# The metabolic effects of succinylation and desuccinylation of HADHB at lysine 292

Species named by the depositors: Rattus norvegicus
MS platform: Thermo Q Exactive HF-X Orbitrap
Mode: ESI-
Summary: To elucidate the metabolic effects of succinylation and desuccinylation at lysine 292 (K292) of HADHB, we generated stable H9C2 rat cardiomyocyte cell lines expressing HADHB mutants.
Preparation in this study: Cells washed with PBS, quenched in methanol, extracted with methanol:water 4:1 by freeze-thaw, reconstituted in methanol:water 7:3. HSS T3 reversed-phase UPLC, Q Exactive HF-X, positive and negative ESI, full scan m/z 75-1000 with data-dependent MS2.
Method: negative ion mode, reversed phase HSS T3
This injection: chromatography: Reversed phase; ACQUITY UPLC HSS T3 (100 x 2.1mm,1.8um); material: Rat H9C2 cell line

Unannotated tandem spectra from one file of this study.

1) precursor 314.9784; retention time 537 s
#1 59.0127(1000)
#2 78.9578(105)
#3 96.9681(49)
#4 116.9270(35)
#5 188.9857(128)
#6 232.9757(157)
#7 255.2319(47)

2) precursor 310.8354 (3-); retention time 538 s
#1 78.9577(286)
#2 103.9193(29)
#3 116.9271(93)
#4 134.0460(93)
#5 134.8927(38)
#6 135.8939(41)
#7 136.8910(161)
#8 158.9370(61)
#9 178.8833(80)
#10 183.0121(112)
#11 196.8927(187)
#12 229.2126(55)
#13 230.8694(57)
#14 250.8123(30)
#15 250.8678(37)
#16 251.8214(610)
#17 252.8242(45)
#18 268.8224(1000)
#19 269.8208(83)
#20 282.8022(31)
#21 292.8249(68)
#22 310.8329(148)

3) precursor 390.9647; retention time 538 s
#1 59.0126(1000)
#2 61.9871(47)
#3 78.9576(413)
#4 87.0074(228)
#5 96.9681(45)
#6 99.9248(55)
#7 114.9490(48)
#8 116.9268(210)
#9 134.0457(81)
#10 134.8941(165)
#11 158.9377(202)
#12 164.9409(60)
#13 174.9927(331)
#14 199.8500(44)
#15 206.8243(44)
#16 208.9318(79)
#17 210.9109(94)
#18 217.0037(602)
#19 249.8302(59)
#20 308.7478(69)
#21 308.8469(56)
#22 330.7763(98)

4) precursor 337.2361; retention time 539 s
#1 59.0127(464)
#2 61.9871(46)
#3 78.9577(526)
#4 80.9640(34)
#5 96.9589(93)
#6 96.9681(163)
#7 103.9193(43)
#8 116.9269(99)
#9 134.0459(130)
#10 143.0452(34)
#11 162.8372(65)
#12 194.9380(61)
#13 198.9191(39)
#14 208.8216(36)
#15 218.9041(73)
#16 255.2319(1000)
#17 256.2376(92)
#18 260.9153(69)
#19 276.7643(106)
#20 280.8619(181)
#21 294.7740(48)
#22 301.0219(45)

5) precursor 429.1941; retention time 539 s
#1 59.0126(610)
#2 61.9876(40)
#3 78.9577(509)
#4 96.9599(30)
#5 96.9681(86)
#6 99.9248(32)
#7 116.9270(75)
#8 118.0095(31)
#9 134.0456(189)
#10 161.0584(29)
#11 174.9682(33)
#12 252.9365(29)
#13 255.2319(1000)
#14 256.2376(82)
#15 286.7904(41)
#16 301.0219(49)
#17 304.8424(28)
#18 308.9052(30)
#19 328.7876(87)
#20 330.7806(36)
#21 385.2068(90)
#22 429.1968(107)

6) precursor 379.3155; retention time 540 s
#1 59.0128(64)
#2 61.9871(28)
#3 78.9578(180)
#4 96.9589(20)
#5 96.9691(25)
#6 115.9196(16)
#7 116.9270(32)
#8 134.0458(40)
#9 152.9946(13)
#10 158.9380(14)
#11 162.9511(28)
#12 164.9045(11)
#13 202.9644(14)
#14 203.9708(24)
#15 204.8304(30)
#16 206.8242(50)
#17 214.8955(14)
#18 262.8031(12)
#19 293.8311(18)
#20 301.0051(13)
#21 310.8317(12)
#22 379.3177(1000)

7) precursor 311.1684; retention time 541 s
#1 59.0128(56)
#2 78.9578(280)
#3 116.9270(47)
#4 134.0457(50)
#5 136.8907(69)
#6 158.9380(24)
#7 178.8836(51)
#8 183.0119(206)
#9 184.0182(37)
#10 186.8785(31)
#11 190.8628(16)
#12 196.8925(139)
#13 229.2123(26)
#14 230.8694(36)
#15 232.8539(18)
#16 250.8634(32)
#17 251.8212(348)
#18 252.8228(39)
#19 268.8228(609)
#20 269.8216(76)
#21 292.8225(24)
#22 311.1672(1000)

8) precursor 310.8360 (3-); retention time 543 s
#1 78.9577(332)
#2 87.0074(36)
#3 103.9193(32)
#4 116.9269(60)
#5 134.0458(105)
#6 134.8927(41)
#7 136.8907(124)
#8 158.9380(40)
#9 178.8830(79)
#10 183.0115(98)
#11 190.8599(30)
#12 196.8926(173)
#13 229.2109(46)
#14 230.8688(90)
#15 250.8336(32)
#16 250.8678(56)
#17 251.8214(589)
#18 252.8233(50)
#19 268.8226(1000)
#20 269.8221(95)
#21 292.8225(73)
#22 310.8328(174)

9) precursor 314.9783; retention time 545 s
#1 59.0127(1000)
#2 78.9577(124)
#3 96.9680(70)
#4 188.9854(145)
#5 232.9754(177)
#6 255.2314(44)

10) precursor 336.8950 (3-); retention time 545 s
#1 78.9579(628)
#2 96.9589(102)
#3 96.9682(221)
#4 103.9193(97)
#5 111.0188(77)
#6 116.9270(82)
#7 134.0459(418)
#8 162.8372(116)
#9 176.8921(86)
#10 194.9390(118)
#11 218.9034(168)
#12 220.8818(81)
#13 238.9087(80)
#14 255.2324(1000)
#15 260.9167(178)
#16 276.7592(273)
#17 278.9266(78)
#18 280.8615(149)
#19 294.7722(167)
#20 300.8650(90)
#21 322.9153(115)
#22 324.7986(76)

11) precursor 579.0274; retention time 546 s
#1 59.0127(93)
#2 78.9576(1000)
#3 96.9680(216)
#4 111.0186(369)
#5 134.0457(75)
#6 158.9249(619)
#7 186.8783(49)
#8 192.9893(56)
#9 230.8679(76)
#10 254.9897(138)
#11 272.9569(133)
#12 280.8619(41)
#13 283.2622(57)
#14 305.0197(70)
#15 323.0257(137)
#16 370.8034(52)
#17 384.9801(130)
#18 402.9996(231)
#19 560.4148(34)

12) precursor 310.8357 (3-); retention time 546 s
#1 78.9577(281)
#2 103.9193(36)
#3 116.9270(39)
#4 134.0459(67)
#5 134.8927(29)
#6 136.8908(114)
#7 158.9380(37)
#8 178.8839(77)
#9 183.0119(38)
#10 196.8925(182)
#11 208.9318(27)
#12 229.2121(41)
#13 230.8720(44)
#14 232.8539(27)
#15 250.8618(56)
#16 251.8214(562)
#17 252.8237(40)
#18 268.8226(1000)
#19 269.8218(87)
#20 282.8022(31)
#21 292.8236(62)
#22 310.8326(146)

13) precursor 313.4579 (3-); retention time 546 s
#1 78.9578(1000)
#2 91.0209(347)
#3 96.9682(528)
#4 116.9270(50)
#5 134.0460(90)
#6 138.9987(116)
#7 186.8790(107)
#8 208.9480(60)
#9 230.8703(123)
#10 230.9813(76)
#11 231.9790(58)
#12 250.9581(66)
#13 252.8588(51)
#14 252.9408(54)
#15 253.8198(170)
#16 267.8168(117)
#17 268.9696(50)
#18 270.8195(79)
#19 276.7605(78)
#20 280.8620(168)
#21 394.8895(57)
#22 529.9437(245)

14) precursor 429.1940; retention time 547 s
#1 59.0126(629)
#2 61.9871(45)
#3 78.9576(531)
#4 87.0074(37)
#5 96.9681(69)
#6 99.9248(47)
#7 111.0188(31)
#8 134.0455(188)
#9 160.8414(30)
#10 168.9348(30)
#11 199.8500(25)
#12 216.9322(46)
#13 255.2318(1000)
#14 256.2375(87)
#15 301.0163(56)
#16 304.8424(27)
#17 328.1932(25)
#18 328.7940(74)
#19 338.7625(31)
#20 368.7804(31)
#21 385.2068(92)
#22 429.1968(106)

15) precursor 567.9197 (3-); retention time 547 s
#1 134.0457(116)
#2 152.9947(944)
#3 217.0008(85)
#4 230.8692(183)
#5 238.8611(92)
#6 256.8737(261)
#7 273.8852(96)
#8 280.8569(152)
#9 300.8206(511)
#10 318.8306(66)
#11 342.8283(93)
#12 352.8986(69)
#13 394.8895(145)
#14 414.8479(109)
#15 481.2331(83)
#16 487.9478(227)
#17 506.9116(168)
#18 529.9431(282)
#19 530.9521(79)
#20 549.8991(1000)
#21 550.8959(133)
#22 567.9114(429)

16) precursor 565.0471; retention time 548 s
#1 59.0127(165)
#2 78.9576(1000)
#3 96.9680(365)
#4 99.9248(39)
#5 111.0188(59)
#6 134.0457(64)
#7 138.9795(41)
#8 158.9247(174)
#9 174.9906(41)
#10 210.9993(66)
#11 217.0038(218)
#12 236.8683(62)
#13 241.0116(106)
#14 272.9581(97)
#15 280.8615(237)
#16 298.8249(42)
#17 301.0107(53)
#18 323.0277(483)
#19 384.9877(82)
#20 394.8895(58)
#21 529.9423(94)
#22 546.9473(69)

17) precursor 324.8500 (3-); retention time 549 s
#1 78.9577(1000)
#2 87.0077(146)
#3 96.9682(194)
#4 103.9193(81)
#5 111.0185(190)
#6 116.0336(104)
#7 134.0460(337)
#8 183.0121(114)
#9 186.8646(76)
#10 188.8632(67)
#11 206.9425(63)
#12 224.9512(61)
#13 230.8528(51)
#14 236.8683(619)
#15 243.8604(74)
#16 248.8665(77)
#17 280.8619(463)
#18 282.7971(55)
#19 292.8064(48)
#20 298.8693(48)
#21 301.0275(44)
#22 324.8488(65)

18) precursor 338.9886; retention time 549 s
#1 59.0126(202)
#2 78.9576(1000)
#3 96.9681(771)
#4 111.0188(36)
#5 116.9271(109)
#6 128.0331(43)
#7 134.0457(215)
#8 138.9795(37)
#9 143.0452(39)
#10 144.9577(98)
#11 146.9376(75)
#12 158.9251(64)
#13 176.9350(42)
#14 183.0121(52)
#15 188.9490(110)
#16 230.8560(152)
#17 241.0120(114)
#18 248.8660(104)
#19 252.8286(36)
#20 256.2375(76)
#21 278.7566(102)
#22 296.7672(49)

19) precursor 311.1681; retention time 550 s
#1 59.0128(101)
#2 78.9577(385)
#3 116.9272(55)
#4 134.0458(68)
#5 136.8908(89)
#6 178.8843(83)
#7 183.0117(108)
#8 186.8783(25)
#9 196.8927(271)
#10 197.8931(26)
#11 230.8703(43)
#12 232.8583(49)
#13 248.9634(26)
#14 250.8123(22)
#15 250.8638(56)
#16 251.8216(575)
#17 252.8236(70)
#18 268.8230(1000)
#19 269.8217(109)
#20 282.8022(25)
#21 292.8226(39)
#22 311.1672(505)

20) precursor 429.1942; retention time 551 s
#1 59.0126(747)
#2 61.9871(29)
#3 78.9577(633)
#4 87.0074(33)
#5 96.9681(74)
#6 134.0455(212)
#7 158.9251(35)
#8 252.9408(39)
#9 255.2318(1000)
#10 255.2628(60)
#11 256.2376(63)
#12 262.9358(30)
#13 301.0219(44)
#14 304.8424(36)
#15 325.6927(30)
#16 328.7876(76)
#17 330.7806(48)
#18 338.7625(45)
#19 368.7804(40)
#20 385.2068(57)
#21 386.6800(30)
#22 429.1968(107)

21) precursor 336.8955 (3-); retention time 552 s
#1 78.9578(903)
#2 96.9589(118)
#3 96.9683(357)
#4 103.9193(113)
#5 134.0459(629)
#6 162.8372(132)
#7 176.8946(135)
#8 178.8735(109)
#9 194.9351(113)
#10 218.9030(234)
#11 220.8818(115)
#12 248.8622(108)
#13 255.2323(1000)
#14 260.9153(260)
#15 262.8946(134)
#16 276.7589(343)
#17 280.8619(154)
#18 294.7717(233)
#19 300.8650(109)
#20 301.0275(103)
#21 304.9053(105)
#22 322.9153(171)

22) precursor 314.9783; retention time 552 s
#1 59.0127(1000)
#2 78.9577(187)
#3 91.0209(23)
#4 96.9681(103)
#5 111.0186(29)
#6 134.0451(24)
#7 188.9853(138)
#8 198.9161(23)
#9 232.9751(146)
#10 255.2316(54)
#11 255.8197(23)
#12 278.7607(24)

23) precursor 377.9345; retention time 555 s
#1 59.0126(581)
#2 61.9871(109)
#3 68.0259(52)
#4 78.9576(1000)
#5 96.9675(229)
#6 99.9248(67)
#7 111.0188(105)
#8 115.9196(169)
#9 116.9270(175)
#10 134.0457(463)
#11 143.9513(118)
#12 158.9251(102)
#13 158.9380(246)
#14 158.9724(70)
#15 161.9619(76)
#16 162.9511(104)
#17 202.9644(122)
#18 203.9734(493)
#19 230.8528(73)
#20 232.9760(135)
#21 250.8166(59)
#22 255.2322(71)

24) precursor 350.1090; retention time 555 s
#1 59.0126(74)
#2 61.9876(36)
#3 73.0286(25)
#4 78.9576(344)
#5 87.0073(1000)
#6 96.9681(100)
#7 98.0596(185)
#8 100.0396(24)
#9 103.9181(21)
#10 111.0188(33)
#11 116.9270(24)
#12 134.0449(96)
#13 166.9095(25)
#14 170.0448(95)
#15 186.8646(70)
#16 208.9188(49)
#17 226.9309(30)
#18 230.8528(38)
#19 250.8166(23)
#20 280.8619(22)
#21 301.0107(33)
#22 331.7775(30)

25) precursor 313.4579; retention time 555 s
#1 59.0127(515)
#2 74.9894(48)
#3 78.9577(1000)
#4 83.0494(36)
#5 91.0208(291)
#6 96.9681(334)
#7 116.9270(58)
#8 134.0457(109)
#9 138.9984(121)
#10 166.9396(34)
#11 186.8778(98)
#12 208.9477(77)
#13 230.8679(48)
#14 236.8683(33)
#15 250.9616(42)
#16 252.8588(48)
#17 252.9408(39)
#18 253.8192(147)
#19 267.8179(69)
#20 270.8249(80)
#21 276.7589(45)
#22 280.8608(135)

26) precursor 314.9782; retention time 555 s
#1 59.0127(1000)
#2 78.9577(204)
#3 91.0209(26)
#4 96.9680(106)
#5 111.0187(35)
#6 134.0457(28)
#7 173.9367(24)
#8 188.9853(120)
#9 198.9191(27)
#10 232.9753(130)
#11 255.2311(52)
#12 255.8198(25)
#13 278.7616(21)

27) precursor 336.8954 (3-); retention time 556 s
#1 78.9576(814)
#2 96.9684(260)
#3 103.9193(113)
#4 134.0455(587)
#5 162.8372(91)
#6 176.8946(139)
#7 178.8735(91)
#8 194.9380(124)
#9 218.9039(204)
#10 220.8818(159)
#11 230.8566(96)
#12 238.9087(159)
#13 255.2315(1000)
#14 260.9157(204)
#15 262.8946(137)
#16 276.7589(247)
#17 280.8619(126)
#18 294.7740(180)
#19 300.8650(140)
#20 304.9053(108)
#21 318.8306(91)
#22 322.9129(217)

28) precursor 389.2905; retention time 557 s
#1 59.0126(957)
#2 61.9876(63)
#3 78.9576(1000)
#4 96.9681(345)
#5 111.0188(90)
#6 134.0457(260)
#7 158.9251(75)
#8 158.9380(42)
#9 174.9930(40)
#10 176.9350(56)
#11 186.8783(99)
#12 215.2001(39)
#13 217.0042(84)
#14 230.8679(107)
#15 240.8671(136)
#16 284.8555(83)
#17 301.0107(42)
#18 328.7918(211)
#19 329.7947(89)
#20 330.7806(53)
#21 357.9045(44)
#22 370.8034(82)

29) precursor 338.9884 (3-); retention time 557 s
#1 78.9577(678)
#2 96.9682(1000)
#3 111.0188(68)
#4 116.9270(60)
#5 134.0462(119)
#6 138.9795(54)
#7 144.9577(41)
#8 146.9376(76)
#9 158.9251(100)
#10 176.9352(108)
#11 188.9492(152)
#12 230.8529(132)
#13 236.8801(51)
#14 240.9193(43)
#15 241.0113(229)
#16 248.8635(188)
#17 256.2375(58)
#18 278.7578(106)
#19 278.8866(81)
#20 296.7672(73)
#21 320.9805(55)
#22 338.9902(98)

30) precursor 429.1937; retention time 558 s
#1 59.0127(775)
#2 78.9577(609)
#3 82.0973(31)
#4 96.9691(113)
#5 104.9250(34)
#6 111.0188(46)
#7 134.0458(168)
#8 255.2316(1000)
#9 256.2376(74)
#10 301.0219(70)
#11 328.7940(41)
#12 330.7806(40)
#13 385.2068(75)
#14 429.1968(171)

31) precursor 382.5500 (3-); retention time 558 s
#1 96.9681(360)
#2 134.0455(1000)
#3 158.9251(219)
#4 164.9409(325)
#5 166.9095(220)
#6 186.8646(155)
#7 188.9496(191)
#8 206.8243(318)
#9 207.8242(174)
#10 208.8203(576)
#11 208.9325(548)
#12 210.9993(171)
#13 234.8772(187)
#14 235.0280(152)
#15 254.8692(166)
#16 278.8666(325)
#17 296.8830(338)
#18 298.8622(721)
#19 322.7908(163)
#20 322.8531(184)
#21 339.0774(222)
#22 340.8725(635)

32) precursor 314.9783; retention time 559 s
#1 59.0127(1000)
#2 78.9577(215)
#3 91.0209(28)
#4 96.9681(108)
#5 111.0188(23)
#6 134.0457(29)
#7 173.9367(26)
#8 188.9856(117)
#9 198.9161(21)
#10 232.9758(160)
#11 255.2323(75)
#12 255.8154(23)

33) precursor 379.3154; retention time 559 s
#1 59.0128(129)
#2 61.9871(46)
#3 78.9580(342)
#4 96.9681(66)
#5 111.0176(30)
#6 116.9270(44)
#7 121.9145(33)
#8 134.0457(69)
#9 158.9380(42)
#10 162.9511(61)
#11 202.9644(73)
#12 203.9708(52)
#13 204.8272(61)
#14 206.8243(44)
#15 244.7993(34)
#16 249.8429(32)
#17 280.8619(29)
#18 292.8226(29)
#19 293.8311(76)
#20 301.0219(41)
#21 352.8487(30)
#22 379.3177(1000)

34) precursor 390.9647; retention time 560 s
#1 59.0126(1000)
#2 78.9575(395)
#3 87.0073(147)
#4 96.9691(64)
#5 99.9248(29)
#6 111.0188(42)
#7 115.9196(31)
#8 116.9283(43)
#9 134.0457(101)
#10 134.8927(35)
#11 142.9424(44)
#12 158.9380(66)
#13 174.9334(54)
#14 174.9923(408)
#15 210.9104(50)
#16 217.0039(749)
#17 266.8325(38)
#18 301.0163(52)
#19 308.8469(28)
#20 330.7806(94)
#21 350.2307(30)
#22 372.7967(82)

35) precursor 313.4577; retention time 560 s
#1 59.0126(568)
#2 74.9894(80)
#3 78.9576(1000)
#4 91.0208(419)
#5 93.0000(58)
#6 96.9681(342)
#7 116.9270(64)
#8 134.0457(77)
#9 138.9980(141)
#10 139.1115(48)
#11 186.8783(63)
#12 196.8927(50)
#13 208.9480(81)
#14 250.9616(54)
#15 252.9408(52)
#16 253.8239(119)
#17 268.9744(53)
#18 270.8260(58)
#19 270.9505(42)
#20 276.7589(59)
#21 280.8620(124)
#22 301.0275(43)

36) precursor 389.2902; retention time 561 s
#1 59.0126(996)
#2 61.9871(50)
#3 78.9576(1000)
#4 87.0074(47)
#5 87.9632(34)
#6 96.9679(261)
#7 111.0188(71)
#8 116.9270(40)
#9 134.0454(235)
#10 158.9251(96)
#11 164.9409(38)
#12 176.9350(69)
#13 186.8783(94)
#14 217.0008(85)
#15 230.8679(52)
#16 231.8690(37)
#17 240.8671(147)
#18 284.8555(82)
#19 301.0219(64)
#20 328.7950(181)
#21 330.7806(40)
#22 370.8034(62)

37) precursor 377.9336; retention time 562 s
#1 59.0126(428)
#2 61.9876(55)
#3 78.9576(1000)
#4 96.9681(199)
#5 99.9248(97)
#6 111.0188(81)
#7 115.9196(83)
#8 116.9270(221)
#9 125.9408(51)
#10 134.0455(403)
#11 143.9513(68)
#12 158.9230(121)
#13 158.9380(205)
#14 162.9511(71)
#15 180.9799(49)
#16 185.9630(69)
#17 202.9644(59)
#18 203.9707(364)
#19 206.8275(65)
#20 232.9760(88)
#21 329.7883(59)

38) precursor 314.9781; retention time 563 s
#1 59.0127(1000)
#2 78.9577(247)
#3 91.0209(25)
#4 96.9681(114)
#5 111.0188(22)
#6 134.0457(21)
#7 173.9367(24)
#8 188.9852(117)
#9 198.9161(31)
#10 232.9751(147)
#11 255.2310(57)
#12 278.8716(23)

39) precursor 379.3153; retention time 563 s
#1 59.0127(125)
#2 78.9577(410)
#3 96.9681(67)
#4 134.0457(98)
#5 158.9380(35)
#6 158.9724(38)
#7 162.9511(46)
#8 188.9496(39)
#9 202.9644(91)
#10 203.9708(60)
#11 204.8272(34)
#12 204.9689(36)
#13 206.8243(54)
#14 230.8528(38)
#15 249.8429(49)
#16 251.8217(51)
#17 292.8226(42)
#18 293.8311(103)
#19 295.8473(34)
#20 301.0163(61)
#21 352.8416(44)
#22 379.3177(1000)

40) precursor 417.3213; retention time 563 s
#1 59.0126(1000)
#2 61.9871(59)
#3 78.9578(712)
#4 84.9897(73)
#5 96.9681(163)
#6 111.0188(74)
#7 116.9283(62)
#8 134.0457(227)
#9 156.8887(55)
#10 162.8395(83)
#11 183.8549(79)
#12 227.9657(55)
#13 255.2322(64)
#14 301.0219(98)
#15 315.7906(82)
#16 332.9418(55)
#17 357.0266(65)
#18 398.7591(61)

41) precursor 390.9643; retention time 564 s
#1 59.0127(1000)
#2 78.9576(345)
#3 87.0073(162)
#4 96.9691(55)
#5 99.9248(27)
#6 111.0188(34)
#7 116.9270(50)
#8 134.0457(71)
#9 136.9614(32)
#10 142.9424(64)
#11 174.9334(59)
#12 174.9900(298)
#13 210.9072(43)
#14 217.0008(724)
#15 217.2343(38)
#16 267.9026(30)
#17 301.0219(67)
#18 308.8469(31)
#19 314.3918(28)
#20 322.0698(27)
#21 330.7806(90)
#22 372.7890(64)

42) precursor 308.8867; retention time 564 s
#1 59.0126(192)
#2 78.9576(963)
#3 87.0073(1000)
#4 88.0110(43)
#5 96.9681(39)
#6 98.0596(159)
#7 103.9193(34)
#8 116.9270(30)
#9 134.0455(302)
#10 134.8943(94)
#11 170.0456(136)
#12 188.8647(64)
#13 211.0025(38)
#14 230.8560(590)
#15 247.8566(64)
#16 248.8665(326)
#17 249.8294(90)
#18 266.8312(73)
#19 267.8416(110)
#20 271.8571(48)
#21 272.8662(36)
#22 292.8103(63)

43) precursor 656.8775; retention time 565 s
#1 134.0457(236)
#2 147.9215(174)
#3 217.1862(260)
#4 292.8118(711)
#5 301.0163(549)
#6 309.8164(530)
#7 310.8199(359)
#8 324.7978(1000)
#9 469.9330(230)
#10 558.8940(343)

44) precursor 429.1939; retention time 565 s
#1 59.0126(673)
#2 78.9576(410)
#3 78.9969(34)
#4 96.9681(90)
#5 98.1286(37)
#6 134.0457(124)
#7 204.9437(37)
#8 207.0224(41)
#9 208.1365(43)
#10 217.8509(47)
#11 255.2319(1000)
#12 256.2376(79)
#13 306.1379(39)
#14 338.7626(45)
#15 385.2068(53)
#16 429.1968(94)

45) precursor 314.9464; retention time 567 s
#1 59.0127(1000)
#2 78.9577(267)
#3 91.0209(37)
#4 96.9681(119)
#5 111.0188(33)
#6 134.0457(24)
#7 173.9358(41)
#8 188.9856(118)
#9 198.9161(23)
#10 232.9756(144)
#11 255.2314(71)
#12 278.7616(22)
#13 278.8716(37)

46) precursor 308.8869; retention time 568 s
#1 59.0126(181)
#2 78.9576(800)
#3 87.0073(1000)
#4 88.0110(34)
#5 96.9681(33)
#6 98.0596(154)
#7 134.0455(247)
#8 134.8940(82)
#9 158.9380(25)
#10 170.0455(121)
#11 188.8636(68)
#12 210.9104(27)
#13 211.0016(48)
#14 230.8559(536)
#15 247.8580(53)
#16 248.8668(253)
#17 249.8299(80)
#18 266.8304(44)
#19 267.8413(96)
#20 271.8577(31)
#21 272.8662(35)
#22 292.8111(49)

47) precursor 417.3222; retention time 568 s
#1 59.0127(1000)
#2 78.9578(647)
#3 84.9897(68)
#4 96.9681(94)
#5 112.9357(63)
#6 134.0457(181)
#7 162.8372(103)
#8 308.9809(62)
#9 315.7906(95)

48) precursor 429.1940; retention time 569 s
#1 59.0126(686)
#2 72.8941(42)
#3 78.9577(420)
#4 92.9269(46)
#5 96.9681(123)
#6 102.8607(49)
#7 126.0669(42)
#8 134.0457(130)
#9 180.9172(44)
#10 186.8646(44)
#11 218.0409(46)
#12 247.7366(45)
#13 255.2320(1000)
#14 256.2376(66)
#15 273.8900(46)
#16 301.0219(92)
#17 385.2068(58)
#18 429.1968(95)

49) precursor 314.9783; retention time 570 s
#1 59.0127(1000)
#2 78.9577(215)
#3 91.0209(32)
#4 96.9589(21)
#5 96.9681(109)
#6 134.0457(22)
#7 173.9367(36)
#8 188.9858(110)
#9 198.9161(24)
#10 232.9758(131)
#11 255.2322(92)
#12 278.8716(27)

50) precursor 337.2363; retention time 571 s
#1 59.0127(723)
#2 78.9578(813)
#3 96.9589(92)
#4 96.9684(278)
#5 103.9193(58)
#6 134.0457(163)
#7 175.8486(64)
#8 194.9351(133)
#9 217.2275(95)
#10 218.9041(118)
#11 220.8995(129)
#12 238.9087(169)
#13 255.2323(1000)
#14 256.2332(71)
#15 260.9153(77)
#16 276.7589(87)
#17 280.8619(91)
#18 294.7740(65)
#19 300.8650(90)
#20 301.0219(100)
#21 304.9053(58)
#22 318.8306(78)

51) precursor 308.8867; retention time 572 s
#1 59.0127(165)
#2 78.9577(729)
#3 87.0074(1000)
#4 88.0111(41)
#5 96.9681(49)
#6 98.0597(159)
#7 100.0385(21)
#8 103.9193(33)
#9 134.0458(189)
#10 134.8931(62)
#11 170.0453(94)
#12 188.8646(40)
#13 210.9992(49)
#14 230.8562(392)
#15 247.8580(42)
#16 248.8674(212)
#17 249.8298(63)
#18 266.8334(40)
#19 267.8425(88)
#20 271.8577(26)
#21 272.8662(34)
#22 292.8118(37)

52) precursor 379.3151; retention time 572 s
#1 59.0126(193)
#2 78.9576(344)
#3 96.9681(62)
#4 103.9193(43)
#5 111.0188(39)
#6 134.0457(70)
#7 158.9380(57)
#8 158.9724(41)
#9 195.8764(36)
#10 202.9644(81)
#11 203.9708(70)
#12 204.9721(51)
#13 230.8566(49)
#14 293.8311(54)
#15 301.0219(50)
#16 379.3178(1000)

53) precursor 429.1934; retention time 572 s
#1 52.9354(53)
#2 59.0128(761)
#3 73.0467(54)
#4 78.9579(578)
#5 96.9681(96)
#6 134.0457(137)
#7 197.2194(63)
#8 219.7619(65)
#9 255.2325(1000)
#10 256.2376(66)
#11 385.2068(89)
#12 429.1968(190)

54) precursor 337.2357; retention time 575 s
#1 59.0126(588)
#2 78.9583(708)
#3 96.9589(101)
#4 96.9679(285)
#5 134.0457(143)
#6 143.0452(50)
#7 162.8930(57)
#8 178.9198(55)
#9 193.8585(59)
#10 194.9380(132)
#11 197.0025(61)
#12 218.9041(57)
#13 238.9087(135)
#14 240.9193(68)
#15 255.2319(1000)
#16 256.2332(110)
#17 260.9153(70)
#18 280.8619(58)
#19 300.8650(57)
#20 301.0107(89)
#21 312.1359(54)

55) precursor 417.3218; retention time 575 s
#1 59.0126(1000)
#2 78.9577(522)
#3 96.9691(135)
#4 134.0457(115)
#5 301.0163(224)

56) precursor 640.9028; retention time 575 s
#1 77.0578(262)
#2 78.9577(451)
#3 87.0074(1000)
#4 98.0597(269)
#5 214.9868(310)
#6 230.8566(426)
#7 273.9874(287)
#8 301.0331(377)
#9 332.8049(481)
#10 349.8089(471)
#11 430.9586(326)
#12 431.4200(383)
#13 460.9541(287)

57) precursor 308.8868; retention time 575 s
#1 59.0126(139)
#2 78.9576(667)
#3 87.0073(1000)
#4 88.0110(36)
#5 96.9681(41)
#6 98.0596(159)
#7 103.9193(31)
#8 119.0331(22)
#9 134.0456(180)
#10 134.8944(49)
#11 170.0455(108)
#12 188.8647(42)
#13 210.9995(52)
#14 230.8560(346)
#15 247.8564(42)
#16 248.8669(194)
#17 249.8296(60)
#18 266.8325(29)
#19 267.8412(72)
#20 271.8577(21)
#21 272.8662(23)
#22 292.8118(30)

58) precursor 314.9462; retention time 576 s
#1 59.0127(1000)
#2 78.9577(239)
#3 91.0209(41)
#4 96.9589(24)
#5 96.9682(137)
#6 99.9355(22)
#7 134.0457(27)
#8 173.9367(34)
#9 188.9854(119)
#10 198.9161(39)
#11 232.9759(139)
#12 255.2314(94)
#13 278.8716(33)
#14 301.0163(22)

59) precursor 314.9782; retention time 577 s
#1 59.0126(1000)
#2 78.9576(219)
#3 91.0209(35)
#4 92.9269(22)
#5 96.9589(23)
#6 96.9680(135)
#7 173.9367(32)
#8 188.9854(111)
#9 198.9161(32)
#10 232.9758(132)
#11 255.2314(118)
#12 255.8198(29)
#13 278.8665(20)

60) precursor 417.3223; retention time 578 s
#1 59.0126(1000)
#2 71.8872(83)
#3 78.9577(559)
#4 83.9942(78)
#5 96.9681(129)
#6 162.8372(91)
#7 301.0275(115)
